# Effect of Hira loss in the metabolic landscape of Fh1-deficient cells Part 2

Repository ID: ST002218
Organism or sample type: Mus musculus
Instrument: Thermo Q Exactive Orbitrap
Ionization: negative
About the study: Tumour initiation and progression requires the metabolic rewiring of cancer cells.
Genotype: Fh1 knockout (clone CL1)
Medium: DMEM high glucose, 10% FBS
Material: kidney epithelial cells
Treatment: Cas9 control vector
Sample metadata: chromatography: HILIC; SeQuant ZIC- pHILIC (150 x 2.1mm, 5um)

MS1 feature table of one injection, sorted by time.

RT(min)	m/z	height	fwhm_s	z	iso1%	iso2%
4.24	184.061	2.1e5	82	-	-	-
4.24	218.103	1.7e5	68	-	-	-
4.24	298.141	8.4e4	20	-	-	-
4.26	189.088	2.5e5	23	-	-	-
4.26	130.079	2.1e5	15	-	-	-
4.26	130.051	1.6e5	9	-	-	-
4.26	130.127	1.5e5	13	-	-	-
4.26	301.042	1.3e5	24	-	-	-
4.26	130.106	1.2e5	9	-	-	-
4.26	82.030	1.1e5	20	-	-	-
4.26	460.194	9.4e4	9	-	-	-
4.28	102.064	5.7e5	48	-	-	-
4.28	227.961	3.1e5	20	-	-	-
4.28	128.076	2.1e5	11	-	-	-
4.28	128.046	2.0e5	16	-	-	-
4.28	110.025	1.5e5	186	-	-	-
4.28	120.046	1.3e5	186	-	-	-
4.28	226.012	1.2e5	19	-	-	-
4.28	130.098	1.2e5	8	-	-	-
4.28	85.004	9.4e4	10	-	-	-
4.28	346.126	9.2e4	14	-	-	-
4.30	128.026	2.5e5	23	-	-	-
4.30	482.176	1.3e5	9	-	-	-
4.30	152.072	1.0e5	49	-	-	-
4.30	122.976	9.9e4	58	-	-	-
4.30	128.011	8.6e4	18	-	-	-
4.32	87.009	4.9e5	28	-	-	-
4.32	265.148	1.6e5	18	-	-	-
4.32	93.019	1.5e5	199	-	-	-
4.32	185.045	1.0e5	5	-	-	-
4.34	140.986	2.9e5	15	-	-	-
4.34	302.001	2.6e5	19	-	-	-
4.34	160.061	2.6e5	20	-	-	-
4.34	109.041	2.5e5	5	-	-	-
4.34	533.231	2.2e5	19	1	50	-
4.34	128.024	1.8e5	20	-	-	-
4.34	125.036	8.9e4	9	-	-	-
4.37	71.014	2.0e5	18	-	-	-
4.37	294.120	8.8e4	14	-	-	-
4.39	144.030	2.9e5	32	-	-	-
